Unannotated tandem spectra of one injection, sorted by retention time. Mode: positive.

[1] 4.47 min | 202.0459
95.086 [979] 116.938 [999] 122.104 [744] 174.056 [353]

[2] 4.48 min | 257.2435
106.015 [769] 108.088 [692] 118.095 [830] 163.062 [999] 164.077 [692] 255.197 [676]

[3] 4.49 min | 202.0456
85.099 [999] 109.103 [290] 174.051 [741] 181.047 [741] 189.029 [902]

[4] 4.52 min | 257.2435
95.078 [688] 95.934 [588] 101.024 [555] 103.073 [588] 163.065 [999] 163.151 [444] 164.082 [133] 187.170 [444] 215.015 [377] 239.150 [544]

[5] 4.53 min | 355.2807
178.984 [215] 196.901 [179] 309.203 [170] 321.209 [316] 331.231 [289] 332.057 [206] 353.078 [183] 355.279 [999]

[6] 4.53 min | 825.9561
217.144 [132] 228.887 [146] 253.953 [129] 261.091 [169] 265.139 [192] 289.014 [149] 299.923 [251] 321.181 [182] 337.100 [225] 337.887 [146] 349.180 [139] 356.895 [251] 357.916 [175] 365.124 [245] 401.084 [175] 433.046 [142] 449.917 [132] 491.011 [126] 497.067 [146] 552.974 [139] 570.432 [126] 581.938 [278] 616.946 [142] 638.465 [172] 693.940 [119] 732.118 [136] 822.041 [185] 825.966 [999]

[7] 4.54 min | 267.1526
121.104 [899] 154.113 [666] 160.964 [216] 183.101 [799] 199.115 [999] 243.082 [566] 248.232 [732] 249.165 [649]

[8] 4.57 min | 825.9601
228.878 [538] 239.232 [461] 245.931 [365] 254.934 [404] 275.114 [471] 292.920 [471] 293.962 [471] 311.055 [634] 319.896 [461] 333.987 [509] 337.087 [999] 337.785 [663] 355.889 [461] 358.881 [404] 389.112 [423] 416.940 [653] 437.008 [634] 498.869 [548] 509.008 [500] 555.285 [461] 581.902 [586] 581.930 [432] 673.924 [480] 677.981 [480] 693.974 [442] 770.993 [461] 821.995 [980] 822.969 [500]

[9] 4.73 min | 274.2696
163.156 [59] 197.014 [39] 204.139 [40] 216.180 [10] 225.050 [56] 230.969 [24] 232.042 [19] 239.055 [45] 243.061 [42] 256.250 [117] 274.270 [999]

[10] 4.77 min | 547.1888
233.075 [183] 336.998 [31] 337.103 [999] 338.033 [42] 338.108 [197]

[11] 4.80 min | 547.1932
233.074 [124] 234.090 [31] 337.022 [40] 337.103 [999] 338.109 [224] 339.109 [35]

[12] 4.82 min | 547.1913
233.075 [110] 337.103 [999] 338.107 [165]

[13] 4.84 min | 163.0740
105.017 [537] 105.030 [999] 106.035 [974]

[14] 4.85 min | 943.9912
269.020 [124] 280.965 [114] 310.978 [114] 339.202 [114] 341.183 [101] 358.935 [108] 365.120 [33] 389.049 [114] 496.839 [71] 537.124 [58] 629.194 [108] 663.313 [81] 663.356 [83] 664.312 [114] 736.970 [131] 749.145 [83] 942.206 [61] 943.989 [999]

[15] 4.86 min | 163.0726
105.032 [176] 106.033 [105] 136.066 [81] 163.076 [999]

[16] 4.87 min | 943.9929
222.891 [100] 234.086 [158] 337.112 [119] 408.117 [44] 448.995 [61] 491.007 [87] 569.224 [83] 576.249 [119] 620.778 [61] 622.271 [92] 633.025 [100] 635.258 [68] 637.732 [41] 663.247 [39] 683.176 [44] 734.902 [83] 931.197 [27] 932.648 [29] 940.574 [90] 943.996 [999]

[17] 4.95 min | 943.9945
95.076 [115] 201.044 [56] 247.939 [106] 289.864 [143] 315.089 [87] 327.987 [121] 330.082 [30] 337.046 [65] 337.071 [108] 337.108 [93] 339.113 [69] 390.931 [95] 497.331 [39] 590.123 [69] 623.084 [58] 663.336 [95] 707.143 [63] 721.789 [61] 737.150 [45] 940.860 [156] 943.992 [999]

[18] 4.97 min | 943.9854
203.055 [58] 232.185 [96] 283.076 [81] 292.166 [108] 312.945 [50] 335.209 [98] 337.102 [42] 366.146 [65] 368.921 [104] 401.115 [54] 424.492 [52] 444.027 [67] 455.073 [56] 502.972 [92] 510.143 [136] 537.561 [83] 587.232 [65] 593.147 [46] 658.371 [131] 712.920 [35] 767.085 [50] 865.053 [23] 901.507 [54] 902.979 [42] 924.539 [58] 927.096 [86] 943.996 [999]

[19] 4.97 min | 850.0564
236.952 [141] 246.916 [238] 248.909 [184] 254.964 [177] 321.211 [195] 330.979 [137] 337.950 [151] 391.933 [213] 431.936 [151] 451.897 [137] 471.936 [213] 495.919 [184] 509.934 [159] 515.472 [144] 523.937 [137] 554.007 [133] 554.950 [133] 594.402 [133] 621.257 [188] 639.356 [184] 660.517 [166] 693.957 [137] 695.873 [137] 695.988 [260] 807.718 [198] 807.993 [999] 809.009 [426] 809.075 [213]

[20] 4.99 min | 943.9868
251.131 [457] 267.015 [745] 337.134 [576] 338.111 [661] 365.011 [677] 383.231 [627] 434.993 [474] 445.234 [643] 456.944 [694] 476.927 [931] 487.080 [999] 546.221 [576] 629.177 [830] 631.005 [576] 631.310 [508] 663.279 [576] 664.365 [406] 671.086 [440] 718.651 [356] 721.423 [288] 899.707 [593] 905.134 [339] 921.348 [406] 927.414 [457]

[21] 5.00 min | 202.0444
87.033 [174] 106.045 [94] 111.035 [137] 115.019 [24] 138.097 [149] 161.068 [125] 183.091 [153] 185.047 [78] 202.044 [999]

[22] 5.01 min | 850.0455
212.899 [148] 227.991 [207] 245.939 [155] 247.941 [189] 269.925 [178] 283.201 [122] 299.933 [152] 312.161 [133] 312.184 [130] 314.183 [159] 337.104 [148] 345.911 [137] 432.950 [130] 454.989 [152] 475.038 [152] 493.020 [126] 504.971 [178] 523.940 [237] 563.968 [163] 599.076 [263] 642.366 [130] 675.974 [204] 676.890 [122] 718.295 [126] 763.195 [152] 807.840 [285] 807.996 [999] 850.048 [248]

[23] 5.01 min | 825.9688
92.938 [544] 221.081 [676] 247.884 [735] 266.878 [661] 319.937 [661] 337.106 [720] 337.890 [500] 339.950 [544] 416.901 [705] 438.031 [588] 469.867 [764] 469.927 [353] 493.210 [558] 563.915 [411] 581.879 [353] 581.928 [999] 588.998 [470] 615.339 [558] 657.975 [764] 673.916 [735] 681.002 [705] 693.934 [735] 694.058 [323] 729.425 [411] 732.295 [338] 807.256 [338] 816.660 [367] 822.210 [397]

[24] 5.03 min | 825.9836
234.117 [163] 247.874 [224] 254.967 [163] 266.970 [326] 277.920 [188] 321.922 [159] 335.856 [159] 337.111 [257] 338.086 [171] 343.965 [163] 355.906 [130] 357.232 [184] 358.095 [216] 358.897 [277] 365.126 [163] 378.979 [159] 450.861 [155] 463.016 [143] 514.991 [135] 515.061 [179] 563.960 [220] 581.906 [179] 582.971 [232] 623.598 [143] 693.907 [139] 789.948 [184] 793.967 [135] 825.982 [999]

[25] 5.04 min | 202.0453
159.089 [77] 177.941 [47] 183.169 [60] 185.010 [69] 195.046 [99] 197.020 [89] 202.046 [999]

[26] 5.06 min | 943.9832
90.989 [92] 287.206 [86] 381.067 [71] 389.044 [67] 466.928 [60] 481.256 [112] 511.013 [64] 541.330 [73] 545.948 [45] 559.086 [107] 589.943 [148] 627.095 [114] 628.061 [47] 659.978 [47] 663.351 [129] 664.366 [82] 810.957 [64] 826.978 [77] 943.994 [999]

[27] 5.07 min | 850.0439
132.103 [85] 203.067 [122] 226.981 [95] 236.958 [122] 245.923 [103] 257.947 [82] 267.142 [116] 275.912 [87] 299.940 [122] 327.208 [140] 337.099 [114] 338.091 [106] 391.055 [182] 461.017 [116] 523.934 [103] 533.100 [124] 533.950 [82] 536.973 [108] 563.950 [145] 639.347 [95] 655.966 [159] 675.991 [185] 717.229 [90] 751.084 [114] 807.903 [225] 807.997 [999] 809.003 [251] 850.051 [526]

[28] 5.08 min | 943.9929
233.059 [82] 337.025 [82] 338.111 [94] 378.975 [123] 413.893 [102] 493.954 [60] 495.315 [145] 535.073 [65] 571.148 [94] 602.917 [106] 627.927 [60] 628.768 [106] 636.310 [106] 664.343 [114] 687.614 [60] 760.236 [82] 800.599 [60] 823.180 [73] 939.835 [77] 941.409 [63] 941.477 [90] 943.996 [999]

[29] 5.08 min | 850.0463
210.037 [190] 235.981 [277] 248.908 [241] 297.931 [147] 321.951 [133] 327.181 [183] 331.148 [180] 337.081 [205] 342.939 [165] 357.220 [119] 365.132 [126] 388.197 [144] 431.922 [144] 441.166 [230] 451.953 [147] 536.004 [147] 537.224 [133] 539.154 [133] 543.948 [162] 563.965 [137] 675.939 [180] 675.990 [165] 695.955 [129] 807.773 [201] 807.970 [999] 815.152 [140] 837.866 [147] 850.048 [309]

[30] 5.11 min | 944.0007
165.084 [486] 254.995 [486] 309.029 [473] 318.991 [337] 337.092 [446] 365.130 [607] 381.242 [756] 395.130 [432] 421.327 [176] 437.929 [554] 484.986 [500] 563.971 [581] 600.890 [364] 605.208 [419] 628.855 [216] 635.161 [540] 655.265 [419] 663.413 [891] 688.091 [540] 734.966 [351] 769.042 [999] 877.016 [176] 883.088 [149] 929.044 [176] 942.132 [648]

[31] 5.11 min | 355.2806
201.012 [89] 209.118 [168] 234.770 [32] 295.155 [100] 308.970 [115] 332.312 [109] 355.276 [999]

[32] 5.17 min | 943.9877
203.024 [448] 203.072 [295] 266.036 [653] 314.300 [167] 337.028 [538] 339.101 [500] 399.998 [538] 494.772 [333] 509.907 [999] 590.220 [333] 631.011 [320] 636.350 [295] 648.118 [717] 650.074 [615] 906.220 [243]

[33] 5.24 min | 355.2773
150.064 [878] 293.207 [707] 313.179 [379] 331.040 [723] 333.057 [999] 336.272 [672] 340.020 [448]

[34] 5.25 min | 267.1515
109.104 [186] 125.133 [139] 147.046 [110] 177.117 [76] 184.170 [110] 249.149 [118] 251.200 [97] 265.258 [92] 267.155 [999]

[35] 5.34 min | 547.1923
233.046 [36] 233.072 [138] 317.954 [34] 336.974 [48] 337.027 [33] 337.103 [999] 338.105 [191]

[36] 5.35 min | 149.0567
105.016 [64] 105.033 [114] 149.056 [999]

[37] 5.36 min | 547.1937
233.075 [125] 234.086 [35] 311.177 [32] 337.039 [119] 337.101 [999] 338.093 [202] 339.108 [68]

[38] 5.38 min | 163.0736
105.014 [153] 105.033 [585] 163.073 [999]

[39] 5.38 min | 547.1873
233.075 [134] 337.105 [999] 338.104 [132] 339.110 [43]

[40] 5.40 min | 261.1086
257.147 [50] 261.108 [999]

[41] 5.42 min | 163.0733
105.033 [590] 163.072 [999]

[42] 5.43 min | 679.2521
337.102 [462] 338.105 [111] 365.132 [999] 366.138 [219]

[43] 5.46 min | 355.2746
113.076 [717] 154.093 [633] 275.137 [717] 319.144 [999] 331.315 [577] 349.300 [422]

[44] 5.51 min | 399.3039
150.064 [171] 189.045 [245] 322.217 [208] 337.097 [379] 337.219 [185] 337.346 [55] 337.830 [79] 338.116 [259] 338.686 [125] 339.221 [190] 340.216 [194] 345.143 [208] 357.217 [190] 362.671 [79] 371.015 [190] 381.312 [208] 397.234 [208] 399.306 [999]

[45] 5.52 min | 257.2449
101.058 [183] 105.030 [202] 163.082 [242] 197.152 [168] 203.157 [152] 217.078 [112] 222.920 [71] 235.099 [78] 237.215 [155] 239.245 [71] 257.248 [999]

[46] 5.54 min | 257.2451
103.051 [221] 107.084 [230] 177.156 [148] 199.245 [44] 220.212 [47] 238.183 [211] 238.215 [148] 239.145 [113] 257.243 [999]

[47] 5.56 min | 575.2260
160.975 [37] 233.055 [58] 256.757 [40] 260.730 [52] 261.107 [324] 262.118 [44] 263.122 [39] 319.196 [36] 337.102 [626] 338.106 [123] 365.047 [33] 365.130 [999] 366.104 [111] 366.138 [162] 405.079 [33] 541.177 [44]

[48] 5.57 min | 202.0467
148.015 [94] 155.100 [68] 165.170 [135] 174.054 [94] 179.059 [171] 182.037 [85] 202.047 [999]

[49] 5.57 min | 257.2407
108.077 [775] 117.090 [999] 137.126 [894] 181.163 [775] 234.032 [805] 240.241 [492] 255.122 [417]

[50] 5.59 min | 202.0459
149.130 [97] 158.960 [115] 182.038 [112] 202.047 [999]

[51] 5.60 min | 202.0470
178.978 [73] 187.122 [103] 202.046 [999]

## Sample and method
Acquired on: maXis
Method: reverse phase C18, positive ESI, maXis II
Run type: blank
Dataset: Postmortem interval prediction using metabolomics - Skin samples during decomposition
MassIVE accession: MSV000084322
